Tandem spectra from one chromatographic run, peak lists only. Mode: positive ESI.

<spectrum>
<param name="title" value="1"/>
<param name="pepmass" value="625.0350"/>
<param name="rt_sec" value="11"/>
<MZ>289.9421 331.9535 351.9579 393.9686 395.9639 413.9784 415.9711 455.9872 457.9819 475.9944 477.9887 478.9945 540.0073 541.0088 558.0156 559.0205 622.0289 623.0322</MZ>
<rel_int>15 22 19 41 10 18 19 34 12 35 57 11 142 42 47 13 1000 341</rel_int>
</spectrum>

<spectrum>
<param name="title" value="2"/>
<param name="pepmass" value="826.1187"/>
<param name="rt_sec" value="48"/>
<MZ>146.0600 188.0698 189.0743 205.0969 206.0976 540.0081 622.0287 623.0320 624.0314</MZ>
<rel_int>22 288 34 84 10 20 1000 140 26</rel_int>
</spectrum>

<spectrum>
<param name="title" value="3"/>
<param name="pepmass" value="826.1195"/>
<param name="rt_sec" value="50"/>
<MZ>146.0592 188.0697 189.0713 205.0966 477.9869 540.0040 622.0291 623.0319 624.0372</MZ>
<rel_int>21 302 27 83 11 21 1000 122 14</rel_int>
</spectrum>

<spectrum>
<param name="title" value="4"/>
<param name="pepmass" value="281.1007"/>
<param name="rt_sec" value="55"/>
<MZ>120.0822 121.0893 130.0637 135.0549 136.0628 137.0489 137.0619 144.0793 146.0577 148.0796 151.0871 162.0392 163.0503 166.0735 175.0365 177.1053 223.1030 235.1080</MZ>
<rel_int>213 72 60 59 1000 89 86 78 62 68 118 365 89 66 66 68 76 135</rel_int>
</spectrum>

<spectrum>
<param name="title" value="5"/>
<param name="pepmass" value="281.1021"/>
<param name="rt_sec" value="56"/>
<MZ>109.0506 119.0372 120.0832 122.0821 136.0623 137.0642 138.0777 156.0778 157.0639 160.0328 162.0392 166.0820 175.0882 178.0978 189.1359 201.0474 212.0367 279.1375</MZ>
<rel_int>76 170 163 76 1000 146 76 81 74 71 544 86 76 82 71 84 79 80</rel_int>
</spectrum>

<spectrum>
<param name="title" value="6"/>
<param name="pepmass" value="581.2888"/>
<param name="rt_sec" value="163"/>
<MZ>130.0889 137.1081 155.0415 170.0867 176.0606 213.1147 261.1221 279.0981 304.1880 419.0486 449.6663 453.2310 501.3350 502.3474 503.3297 550.2864 579.2748 581.2921</MZ>
<rel_int>92 65 67 67 66 86 79 66 77 66 70 73 1000 149 82 79 82 260</rel_int>
</spectrum>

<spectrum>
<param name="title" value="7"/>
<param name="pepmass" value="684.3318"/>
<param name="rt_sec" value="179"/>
<MZ>170.0842 197.1291 234.1251 258.1055 340.1817 368.1586 487.2892 494.2669 497.1963 540.0154 554.1006 613.3682 614.3662 622.0253 623.0165 623.0687 681.3688 681.8578</MZ>
<rel_int>131 145 263 120 90 114 109 92 135 125 97 234 116 1000 91 121 186 210</rel_int>
</spectrum>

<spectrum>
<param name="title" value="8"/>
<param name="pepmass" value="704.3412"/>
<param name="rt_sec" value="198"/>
<MZ>84.0784 101.0698 120.0811 157.0624 175.1230 187.1434 188.1452 213.1203 215.1377 216.1397 227.1042 245.1298 323.6851 359.1724 371.1874 385.2285 646.3629 647.3641</MZ>
<rel_int>51 79 95 52 104 1000 95 65 255 53 77 52 68 74 66 54 326 103</rel_int>
</spectrum>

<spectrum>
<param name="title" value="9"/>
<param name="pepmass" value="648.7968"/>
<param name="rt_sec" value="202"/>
<MZ>167.0709 175.1174 185.1304 243.0252 247.1096 247.1385 261.1259 278.1132 303.1320 304.1335 305.1106 319.1268 321.1428 322.1442 374.2117 449.1946 589.2701 643.3274</MZ>
<rel_int>33 52 40 32 35 37 103 37 401 55 37 78 1000 58 35 31 35 31</rel_int>
</spectrum>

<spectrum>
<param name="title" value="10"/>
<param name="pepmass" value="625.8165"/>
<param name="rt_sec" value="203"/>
<MZ>129.1018 187.1435 188.1463 215.1377 244.1271 360.1545 393.9703 394.9692 456.9884 476.9971 477.9930 478.9890 540.0076 541.0082 559.0172 622.0285 623.0307 624.0343</MZ>
<rel_int>49 354 35 38 30 33 25 33 24 35 24 35 75 112 53 243 1000 225</rel_int>
</spectrum>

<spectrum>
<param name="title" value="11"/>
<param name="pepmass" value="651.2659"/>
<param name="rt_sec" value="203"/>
<MZ>129.1051 148.0739 187.1456 238.0747 243.1080 243.1359 261.1230 287.1378 303.1298 304.1374 320.1342 321.1433 322.1482 331.1885 337.1038 420.1579 450.1962 622.0285</MZ>
<rel_int>53 66 44 44 52 43 135 76 328 124 56 1000 145 44 80 45 61 53</rel_int>
</spectrum>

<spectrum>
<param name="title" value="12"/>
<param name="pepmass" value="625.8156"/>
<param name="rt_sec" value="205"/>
<MZ>187.1416 331.9512 393.9697 394.9710 413.9763 455.9815 456.9884 476.9954 477.9913 478.9932 540.0057 541.0077 542.0121 558.0200 559.0201 622.0284 623.0308 624.0343</MZ>
<rel_int>81 25 34 22 24 20 18 29 31 31 60 107 25 40 41 278 1000 229</rel_int>
</spectrum>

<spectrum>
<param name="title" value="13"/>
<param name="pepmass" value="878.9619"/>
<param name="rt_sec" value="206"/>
<MZ>136.0794 147.1127 183.1495 184.1528 211.1434 249.1594 260.1992 277.1537 282.1790 326.1689 375.2271 585.3566 672.4031 740.8906 741.3947 741.8915 742.3955 878.9644</MZ>
<rel_int>130 151 687 116 446 373 321 157 244 119 141 291 256 1000 799 235 148 358</rel_int>
</spectrum>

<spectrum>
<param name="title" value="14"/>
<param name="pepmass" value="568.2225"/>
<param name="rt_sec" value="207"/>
<MZ>116.0721 120.0825 129.1019 132.1079 133.0687 136.0816 141.0716 171.0723 183.1007 196.1123 197.1173 197.2183 198.1216 209.0927 227.1036 316.1527 391.1908 460.2126</MZ>
<rel_int>33 34 28 21 20 46 31 22 24 102 1000 28 179 22 30 21 22 27</rel_int>
</spectrum>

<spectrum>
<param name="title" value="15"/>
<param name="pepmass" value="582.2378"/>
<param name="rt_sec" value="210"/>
<MZ>120.0789 129.1026 172.0724 183.0792 197.1186 198.1267 210.1276 211.1333 212.1375 231.1147 282.0725 349.1609 390.1761 405.1164 439.2409 539.2112 552.3223 580.3246</MZ>
<rel_int>30 50 36 29 122 29 64 1000 173 30 26 27 28 31 39 28 33 29</rel_int>
</spectrum>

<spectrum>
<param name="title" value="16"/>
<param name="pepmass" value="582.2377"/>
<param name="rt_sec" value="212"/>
<MZ>86.0976 129.1037 183.1494 197.1193 209.0649 210.1264 211.1334 212.1388 324.1388 439.2378 456.2746 457.2831 580.2936</MZ>
<rel_int>14 12 10 121 10 81 1000 161 13 16 21 13 10</rel_int>
</spectrum>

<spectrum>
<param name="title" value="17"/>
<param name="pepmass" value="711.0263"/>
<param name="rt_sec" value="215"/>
<MZ>128.1044 136.0764 173.1285 174.1320 175.1194 184.0751 201.1228 229.1163 245.1122 269.1201 272.1720 285.1154 314.2050 375.1546 622.0269 648.1991 670.3485 687.3917</MZ>
<rel_int>81 84 1000 104 234 108 501 101 88 104 97 93 84 84 180 87 83 80</rel_int>
</spectrum>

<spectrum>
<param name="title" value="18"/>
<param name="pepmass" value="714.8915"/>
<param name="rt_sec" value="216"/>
<MZ>120.0812 197.1270 199.1056 215.1394 226.1186 233.1634 243.1357 261.1581 277.1154 326.1698 355.2029 357.2137 390.1997 469.2422 491.2432 503.2865 570.2878 604.3316</MZ>
<rel_int>509 220 155 297 501 1000 210 693 294 177 195 350 654 408 161 191 195 156</rel_int>
</spectrum>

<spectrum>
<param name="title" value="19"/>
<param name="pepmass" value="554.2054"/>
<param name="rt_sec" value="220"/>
<MZ>110.0718 130.0885 136.0738 159.0938 183.1012 184.1029 187.1422 197.0885 213.0829 215.1375 217.0905 219.0898 227.1058 279.1179 341.0631 410.2357 423.0688 551.9683</MZ>
<rel_int>128 124 146 97 1000 118 109 99 70 158 67 78 69 69 83 76 72 76</rel_int>
</spectrum>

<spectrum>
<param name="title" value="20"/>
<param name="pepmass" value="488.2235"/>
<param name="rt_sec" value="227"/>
<MZ>111.0820 120.0809 129.0999 138.0895 152.1108 159.0661 159.0859 182.0941 183.1018 189.1201 192.1387 216.1707 222.0909 279.1165 298.2080 300.1059 485.2938 486.3041</MZ>
<rel_int>66 71 86 73 66 118 87 162 1000 80 67 66 71 69 66 88 169 72</rel_int>
</spectrum>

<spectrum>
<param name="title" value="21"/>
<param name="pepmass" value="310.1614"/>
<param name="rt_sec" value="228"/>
<MZ>92.0494 108.0435 109.0492 127.0487 137.0583 141.0521 154.0582 155.0667 156.0101 156.0752 157.0784 173.0575 174.0607 218.0215 230.0770 236.0320 245.0993 246.1014</MZ>
<rel_int>66 328 43 50 64 72 121 77 291 1000 88 159 29 179 65 48 192 27</rel_int>
</spectrum>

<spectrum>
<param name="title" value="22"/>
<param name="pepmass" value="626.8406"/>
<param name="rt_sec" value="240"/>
<MZ>101.0729 120.0811 129.0991 157.1325 164.1122 191.1127 201.1216 219.1133 240.1324 243.9479 337.1395 393.9708 477.9835 541.0150 542.0067 623.0300 624.0353 625.0436</MZ>
<rel_int>57 350 108 94 53 75 162 70 57 54 116 56 56 117 121 348 1000 156</rel_int>
</spectrum>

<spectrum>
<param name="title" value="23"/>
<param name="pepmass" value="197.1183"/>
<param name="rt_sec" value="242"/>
<MZ>84.9613 102.9980 151.0689 153.0697 154.0747 155.0840 156.0894 165.0706 167.0786 168.0956 169.0965 170.0981 180.0821 181.0813 182.0931 183.0947 195.1037 197.1181</MZ>
<rel_int>60 87 58 135 273 683 125 131 108 77 65 59 81 233 499 62 94 1000</rel_int>
</spectrum>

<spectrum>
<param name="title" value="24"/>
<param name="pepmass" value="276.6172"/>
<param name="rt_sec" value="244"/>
<MZ>106.0738 119.0711 141.9943 146.9973 147.1185 151.0878 164.9799 169.0886 177.0855 182.0910 183.1007 184.1035 185.0783 197.1216 198.1232 199.0760 210.1275 215.1818</MZ>
<rel_int>51 80 51 67 51 53 52 55 52 75 1000 84 51 228 182 60 103 50</rel_int>
</spectrum>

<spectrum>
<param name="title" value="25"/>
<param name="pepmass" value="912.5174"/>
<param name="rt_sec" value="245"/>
<MZ>141.1061 157.1339 185.1286 213.1609 239.1789 258.1447 284.1945 285.1985 326.2462 397.2821 398.2792 496.3522 497.3509 510.3704 511.3575 601.2745 609.4327 885.4818</MZ>
<rel_int>173 251 337 281 137 141 1000 125 207 535 222 143 127 469 212 125 269 165</rel_int>
</spectrum>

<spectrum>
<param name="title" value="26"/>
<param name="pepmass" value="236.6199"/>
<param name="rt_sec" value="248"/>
<MZ>122.0618 146.0583 147.0422 156.0819 163.0619 164.0687 165.0700 166.0756 167.0791 168.0772 174.0539 181.0859 182.0947 183.1021 184.1065 185.1108 198.0675 199.0719</MZ>
<rel_int>25 65 21 45 36 20 65 284 50 47 29 73 109 1000 136 21 21 137</rel_int>
</spectrum>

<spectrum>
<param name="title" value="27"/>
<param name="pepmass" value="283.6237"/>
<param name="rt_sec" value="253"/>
<MZ>107.0861 117.0699 119.0736 119.0832 125.0762 148.0423 166.0823 166.1107 171.0836 177.1001 191.0724 196.1198 197.1197 198.1248 211.1330 212.1389 248.0776 255.1271</MZ>
<rel_int>40 51 62 75 43 43 40 44 66 43 41 77 1000 281 268 74 43 41</rel_int>
</spectrum>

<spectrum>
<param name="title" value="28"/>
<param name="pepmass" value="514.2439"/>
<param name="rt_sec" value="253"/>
<MZ>196.1094 197.1177 198.1213 210.1259 211.1333 212.1368 213.1400 299.1155 480.2008 481.2062 482.2189 514.2445</MZ>
<rel_int>15 105 10 64 1000 130 11 10 13 10 12 30</rel_int>
</spectrum>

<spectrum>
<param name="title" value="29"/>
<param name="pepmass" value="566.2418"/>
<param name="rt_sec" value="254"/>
<MZ>121.1009 147.1000 166.0764 194.0955 195.1008 196.1089 197.1154 210.1277 211.1329 212.1369 213.1365 277.0752 278.0780 278.1330 314.0537 337.2496 440.2831 466.2267</MZ>
<rel_int>15 14 12 17 149 94 61 34 1000 169 13 141 21 19 14 25 15 15</rel_int>
</spectrum>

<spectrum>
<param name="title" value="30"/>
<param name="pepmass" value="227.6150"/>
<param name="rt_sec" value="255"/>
<MZ>91.0485 116.0528 120.0498 143.0781 146.0629 165.0688 166.0766 167.0796 170.0742 172.0364 180.0830 181.0851 182.1053 183.1015 184.1063 199.0699 200.0976 211.1516</MZ>
<rel_int>47 121 41 47 133 88 282 183 71 73 50 195 41 1000 226 98 49 50</rel_int>
</spectrum>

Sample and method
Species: Mus musculus
Instrument: impact
Study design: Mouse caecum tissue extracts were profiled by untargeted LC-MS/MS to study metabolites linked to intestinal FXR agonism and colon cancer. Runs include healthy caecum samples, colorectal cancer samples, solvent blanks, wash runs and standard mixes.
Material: caecum tissue
Health: healthy
Method: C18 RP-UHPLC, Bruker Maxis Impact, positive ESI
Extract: methanol-water (1:1)
Dataset: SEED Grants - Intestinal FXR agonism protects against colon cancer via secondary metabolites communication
